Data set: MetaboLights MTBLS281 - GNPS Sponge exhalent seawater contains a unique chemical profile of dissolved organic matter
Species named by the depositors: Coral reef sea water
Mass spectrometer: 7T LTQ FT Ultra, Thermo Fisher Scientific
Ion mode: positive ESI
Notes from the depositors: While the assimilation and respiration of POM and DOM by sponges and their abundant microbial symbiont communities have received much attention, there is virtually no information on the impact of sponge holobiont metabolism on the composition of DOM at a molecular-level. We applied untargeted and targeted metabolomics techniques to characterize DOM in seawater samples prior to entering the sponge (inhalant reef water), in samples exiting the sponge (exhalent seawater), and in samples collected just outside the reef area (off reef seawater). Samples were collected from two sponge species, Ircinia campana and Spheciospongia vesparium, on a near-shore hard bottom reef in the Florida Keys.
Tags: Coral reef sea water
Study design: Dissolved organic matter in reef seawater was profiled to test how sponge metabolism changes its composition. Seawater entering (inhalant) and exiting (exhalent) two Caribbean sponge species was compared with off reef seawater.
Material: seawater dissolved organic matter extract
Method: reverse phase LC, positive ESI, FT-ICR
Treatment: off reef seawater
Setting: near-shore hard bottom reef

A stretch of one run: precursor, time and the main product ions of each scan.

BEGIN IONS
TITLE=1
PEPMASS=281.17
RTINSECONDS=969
203.1093 56
217.2486 77
221.0821 92
225.1159 56
235.1455 177
245.0294 197
249.1529 77
253.1429 92
263.1187 999
263.9641 63
END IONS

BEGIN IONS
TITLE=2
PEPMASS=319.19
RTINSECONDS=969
245.0453 92
255.2241 75
257.0971 33
259.1764 57
273.1826 207
277.1162 36
283.1444 151
291.1295 37
301.1379 999
302.1771 39
END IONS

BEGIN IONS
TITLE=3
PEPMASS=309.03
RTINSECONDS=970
120.9746 136
135.1094 72
139.0736 89
163.1208 156
182.0573 412
249.0303 98
263.0609 200
273.0634 107
290.1136 300
291.1411 999
END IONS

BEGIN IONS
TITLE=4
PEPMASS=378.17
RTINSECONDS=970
121.9601 85
312.1684 172
313.2083 334
314.1808 999
332.1605 57
333.0706 67
342.1064 81
359.0884 224
360.0360 429
361.0266 134
END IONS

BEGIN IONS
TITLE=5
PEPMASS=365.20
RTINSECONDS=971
247.1476 94
287.1550 48
301.2639 60
305.1714 57
319.0013 109
321.1047 62
329.1524 165
346.2775 136
347.0794 999
348.0264 85
END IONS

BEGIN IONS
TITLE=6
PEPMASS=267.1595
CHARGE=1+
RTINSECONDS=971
207.1132 71
210.9946 71
221.0608 118
223.2065 61
225.1214 58
230.9956 102
239.1751 52
249.0635 999
250.1032 84
267.1560 83
END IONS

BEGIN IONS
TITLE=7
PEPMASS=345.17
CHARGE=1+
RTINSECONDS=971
271.1213 31
281.1859 34
285.0424 76
299.0861 179
301.1219 38
309.0799 116
317.1446 73
326.1118 35
327.0254 999
END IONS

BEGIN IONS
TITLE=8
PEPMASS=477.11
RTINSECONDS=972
349.0922 90
413.0594 137
417.3084 55
430.1975 83
431.1335 171
440.0717 82
441.1554 305
458.3021 408
459.0857 999
460.0833 80
END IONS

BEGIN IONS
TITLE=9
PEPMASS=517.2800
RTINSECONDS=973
371.0903 50
389.2135 114
443.2568 45
455.1471 57
471.1436 113
473.2120 76
481.1716 219
498.1423 66
499.0752 999
499.8491 98
END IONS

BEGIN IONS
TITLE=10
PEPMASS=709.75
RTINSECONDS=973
387.3645 67
647.1087 92
663.0177 71
665.7422 146
673.1019 181
674.1530 78
677.1580 66
689.6323 95
691.1929 999
692.0225 383
END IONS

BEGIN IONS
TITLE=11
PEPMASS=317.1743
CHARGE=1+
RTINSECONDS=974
215.2369 123
243.0623 59
257.1044 92
267.1351 55
271.0062 176
273.1552 80
281.0924 132
285.2157 81
289.1032 74
299.1501 999
END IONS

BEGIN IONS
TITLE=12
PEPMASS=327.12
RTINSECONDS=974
221.0713 167
235.2605 107
237.1763 68
247.1100 148
263.0767 88
267.0377 127
281.1323 999
291.1295 101
299.1228 68
309.0522 995
END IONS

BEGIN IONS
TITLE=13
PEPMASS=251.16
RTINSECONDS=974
173.0421 47
177.0823 145
187.0922 76
191.0273 93
194.9975 43
205.0751 318
209.0250 84
215.0621 113
223.0473 58
233.0638 999
END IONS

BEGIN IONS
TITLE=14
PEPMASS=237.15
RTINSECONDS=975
162.9508 71
165.0918 54
177.0956 118
181.0213 57
191.1295 192
195.0089 116
195.9472 44
201.0164 84
208.9276 168
219.0581 999
END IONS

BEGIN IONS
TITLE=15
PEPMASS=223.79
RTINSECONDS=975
139.0571 261
163.0842 125
164.9880 212
176.9605 214
178.1171 124
181.0229 139
195.1063 127
196.0365 108
205.0408 999
206.0020 412
END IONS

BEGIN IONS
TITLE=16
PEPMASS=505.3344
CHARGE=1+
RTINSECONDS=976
377.0458 70
441.2064 88
447.3187 228
451.1581 52
459.1552 124
460.1414 73
461.1889 65
469.0334 303
487.0510 999
488.0293 163
END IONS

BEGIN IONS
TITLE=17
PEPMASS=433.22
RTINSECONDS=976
305.1088 61
327.1676 45
351.3225 46
371.1096 61
373.1478 41
387.1729 153
388.0811 60
397.2347 211
414.3480 80
415.1105 999
END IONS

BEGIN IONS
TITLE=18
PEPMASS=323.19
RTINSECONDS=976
229.0576 37
241.1580 44
258.9742 68
263.1038 54
276.9888 133
281.0224 44
287.0809 181
295.0619 64
305.0252 999
305.9902 57
END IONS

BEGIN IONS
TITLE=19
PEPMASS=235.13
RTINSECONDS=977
104.9928 126
145.0125 310
147.1173 99
175.0471 277
177.0841 76
179.0095 266
189.1297 444
192.9722 197
207.0277 724
217.0018 999
END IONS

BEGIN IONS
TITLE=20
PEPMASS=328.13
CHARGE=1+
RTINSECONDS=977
222.0650 208
236.0860 67
247.0365 94
247.9756 101
264.1811 82
268.1833 76
280.9868 95
282.0638 999
310.0450 873
310.9676 76
END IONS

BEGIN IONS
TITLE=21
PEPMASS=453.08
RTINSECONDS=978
289.1435 133
307.1100 51
389.2227 59
407.1492 131
408.2019 71
409.1429 42
416.9576 380
434.0890 256
435.0528 999
436.0454 59
END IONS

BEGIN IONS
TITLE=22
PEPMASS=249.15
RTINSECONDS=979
161.0334 60
175.0906 74
185.0312 62
189.1936 114
203.1907 268
205.1941 51
207.0794 86
213.1011 69
221.0959 70
231.0370 999
END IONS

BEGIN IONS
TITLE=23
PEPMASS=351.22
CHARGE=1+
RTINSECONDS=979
273.0850 37
291.0636 65
305.0704 139
308.9601 35
309.9121 184
315.0608 188
333.0328 999
334.0594 89
END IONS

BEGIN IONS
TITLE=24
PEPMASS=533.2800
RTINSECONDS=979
405.3188 92
469.0460 89
470.1953 57
487.1913 94
489.2325 97
497.1282 252
498.1271 51
514.3276 89
515.1161 999
516.0205 115
END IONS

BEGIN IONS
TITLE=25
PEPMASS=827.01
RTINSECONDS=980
753.5890 192
754.3639 143
772.9738 142
782.1750 147
783.2552 255
786.5197 157
791.2723 371
795.9238 199
808.2691 999
809.1932 522
END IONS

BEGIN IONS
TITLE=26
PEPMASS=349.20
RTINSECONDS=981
221.1242 104
285.2355 73
289.0740 56
291.1296 77
303.1100 174
306.9486 46
307.9582 83
313.1129 172
330.4083 48
331.1377 999
END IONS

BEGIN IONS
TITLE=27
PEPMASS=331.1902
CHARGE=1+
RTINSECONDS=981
123.0884 57
221.1546 51
257.2216 44
267.1606 70
271.1423 79
285.1271 206
287.1603 52
295.1390 113
303.1198 102
313.1066 999
END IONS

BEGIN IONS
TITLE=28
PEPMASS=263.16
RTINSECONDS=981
147.0304 130
159.0250 208
160.9916 141
185.0644 183
189.0195 155
203.0865 319
207.0836 252
217.1007 164
227.0242 122
245.0213 999
END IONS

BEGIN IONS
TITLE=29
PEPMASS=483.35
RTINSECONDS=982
175.0884 74
421.2063 75
436.9985 84
438.3118 63
439.1527 127
447.1035 172
455.2983 65
464.3276 59
465.1314 999
466.1481 144
END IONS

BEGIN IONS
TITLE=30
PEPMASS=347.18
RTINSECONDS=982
283.1682 77
285.1813 50
287.1562 51
301.1734 183
303.0731 51
311.1413 158
328.2707 73
329.0158 999
END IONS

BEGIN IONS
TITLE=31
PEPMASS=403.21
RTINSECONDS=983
315.1028 41
339.2471 35
341.2030 51
343.0327 36
357.0844 202
358.0096 74
359.2588 64
367.1203 185
385.1049 999
385.7567 43
END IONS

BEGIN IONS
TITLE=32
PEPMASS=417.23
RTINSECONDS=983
271.0693 61
289.1510 62
353.2319 62
357.1665 82
363.1123 54
371.1801 178
373.3678 76
381.2081 158
399.1026 999
400.0889 67
END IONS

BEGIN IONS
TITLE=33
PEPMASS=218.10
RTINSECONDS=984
125.9835 49
167.9889 93
175.0253 52
175.9829 999
186.0044 55
190.0751 72
200.0476 186
END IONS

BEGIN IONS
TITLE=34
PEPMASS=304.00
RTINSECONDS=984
241.2197 78
245.1313 85
257.0911 172
258.2687 101
259.0895 77
267.0510 85
267.9486 999
275.1528 91
285.0998 916
286.1526 517
END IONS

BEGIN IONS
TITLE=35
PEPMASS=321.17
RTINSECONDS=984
247.1646 42
257.1473 77
261.1772 73
275.1447 191
277.2274 42
285.1692 156
289.2306 40
303.0744 999
304.1086 54
321.1686 58
END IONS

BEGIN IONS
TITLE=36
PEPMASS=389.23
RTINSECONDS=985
180.1777 83
181.0573 638
193.1290 66
209.0901 386
327.3048 62
329.1115 85
330.9331 176
343.1676 89
353.1588 227
371.0939 999
END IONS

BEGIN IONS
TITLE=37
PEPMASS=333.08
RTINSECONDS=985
255.2088 60
269.1741 79
271.1741 139
273.2140 99
287.1195 376
289.0721 93
297.0740 179
305.0840 130
314.2047 123
315.1120 999
END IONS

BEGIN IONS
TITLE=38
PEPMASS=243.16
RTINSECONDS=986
165.1394 41
169.1826 156
183.1137 64
197.1266 137
198.8830 58
201.0142 62
211.1057 47
214.9837 129
225.0615 999
228.1540 100
END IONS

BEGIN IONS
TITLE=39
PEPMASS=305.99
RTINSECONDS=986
144.0022 139
204.9921 200
230.9966 82
245.0763 105
259.1188 236
260.1051 82
267.9182 347
269.1035 132
287.0645 999
288.1150 490
END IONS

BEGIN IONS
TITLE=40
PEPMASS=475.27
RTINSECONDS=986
347.0969 91
411.0963 72
415.1233 66
429.1755 175
430.1172 75
431.2720 46
439.1105 289
456.2707 207
457.1512 999
458.2192 81
END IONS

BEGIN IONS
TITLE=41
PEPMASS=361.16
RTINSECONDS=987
273.1245 48
297.2016 34
301.1795 53
315.1677 152
317.2572 46
325.1605 128
333.0799 69
342.1404 139
343.0484 999
344.1527 60
END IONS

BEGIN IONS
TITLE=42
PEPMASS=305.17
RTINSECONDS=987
144.0105 95
205.1054 181
231.0231 83
245.1246 74
247.0462 74
259.0501 235
263.0643 68
268.9978 253
277.1328 67
287.0850 999
END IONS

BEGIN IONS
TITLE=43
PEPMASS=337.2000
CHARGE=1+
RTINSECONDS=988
151.0002 115
189.0921 65
207.0871 88
235.1925 695
277.0543 75
291.1458 154
301.0295 155
305.1092 234
309.1812 78
319.0671 999
END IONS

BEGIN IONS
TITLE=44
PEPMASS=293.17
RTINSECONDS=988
219.0922 175
220.1948 54
229.0992 75
233.1217 110
247.1099 290
249.1566 54
257.0304 173
265.1008 114
275.0988 999
276.1266 47
END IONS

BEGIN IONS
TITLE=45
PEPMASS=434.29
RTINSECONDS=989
306.1729 44
371.2180 42
388.2526 53
389.1408 999
390.3184 43
391.2468 43
398.0726 160
399.0217 82
416.1227 708
417.1461 285
END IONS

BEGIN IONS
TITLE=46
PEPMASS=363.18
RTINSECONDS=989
299.0734 83
303.1753 75
307.0233 67
317.0812 144
318.0915 50
327.0705 183
335.0145 47
344.1985 131
345.1023 999
346.2163 38
END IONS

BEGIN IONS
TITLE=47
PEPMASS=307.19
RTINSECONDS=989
233.0491 42
243.1010 45
247.0976 81
249.0510 41
251.0367 79
261.0699 169
271.0299 134
279.1241 45
289.1067 999
290.0402 42
END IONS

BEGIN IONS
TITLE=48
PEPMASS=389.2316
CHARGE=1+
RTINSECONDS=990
181.0301 999
182.0931 395
194.1337 92
209.1624 485
210.1551 381
344.1090 138
345.0408 148
354.2017 156
372.1922 878
373.0923 204
END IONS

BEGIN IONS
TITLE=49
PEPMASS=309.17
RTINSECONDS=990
213.1544 80
230.9987 350
249.1018 115
251.0858 57
263.1120 152
273.0679 93
281.0873 64
290.1948 123
291.0817 999
292.0618 50
END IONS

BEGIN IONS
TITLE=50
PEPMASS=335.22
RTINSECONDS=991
261.1735 41
271.1043 69
275.1918 72
281.1380 49
289.1031 115
291.1869 53
299.1503 161
307.1085 36
317.0812 999
318.0962 42
END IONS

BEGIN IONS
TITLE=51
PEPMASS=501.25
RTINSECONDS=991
373.1646 105
437.1657 69
439.2406 87
455.1978 83
457.2771 54
465.1955 254
469.1453 56
473.2384 55
483.1328 999
484.1604 73
END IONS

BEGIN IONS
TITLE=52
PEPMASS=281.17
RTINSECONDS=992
193.1564 38
207.1128 35
221.0261 76
235.1148 163
237.1135 54
239.1734 54
245.0558 198
253.1685 131
263.1170 999
264.1390 94
END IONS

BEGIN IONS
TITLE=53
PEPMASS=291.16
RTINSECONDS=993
227.1971 70
229.1945 52
231.0709 107
245.1982 214
247.1820 48
249.1825 72
255.2110 123
263.1706 97
273.0892 999
273.7944 47
END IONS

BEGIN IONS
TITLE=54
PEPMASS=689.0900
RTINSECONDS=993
527.3606 152
561.1844 145
588.9797 133
624.6171 115
635.0264 95
652.2383 306
653.0269 210
670.1888 658
671.1660 999
672.0886 100
END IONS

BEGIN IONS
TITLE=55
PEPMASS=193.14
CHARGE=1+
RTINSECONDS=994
118.9986 889
119.9773 999
146.9518 37
151.0096 31
174.9964 123
END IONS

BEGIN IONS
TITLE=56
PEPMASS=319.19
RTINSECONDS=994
217.1362 37
245.0789 59
255.0903 52
259.1735 71
273.0641 190
275.1638 65
277.1745 44
283.0505 164
291.1481 46
301.1028 999
END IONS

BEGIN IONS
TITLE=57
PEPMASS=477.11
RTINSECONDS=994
331.3020 81
423.1324 76
430.3826 66
431.2057 162
433.1131 88
440.1486 75
441.0464 229
458.2690 407
459.1082 999
460.1855 107
END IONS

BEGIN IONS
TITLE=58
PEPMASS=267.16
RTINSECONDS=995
193.1203 37
203.1088 45
207.0373 77
221.0414 109
223.0148 57
225.1961 52
231.0085 142
239.1512 81
249.1197 999
250.0086 58
END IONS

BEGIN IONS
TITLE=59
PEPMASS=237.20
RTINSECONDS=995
153.0038 102
162.9216 58
173.0265 52
177.0364 205
180.9957 67
191.0475 203
192.0526 73
195.0900 65
209.0591 67
219.0578 999
END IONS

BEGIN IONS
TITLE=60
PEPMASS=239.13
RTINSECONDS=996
179.0325 999
181.1123 44
193.0298 36
195.0530 31
197.0491 72
211.1473 39
220.9783 693
END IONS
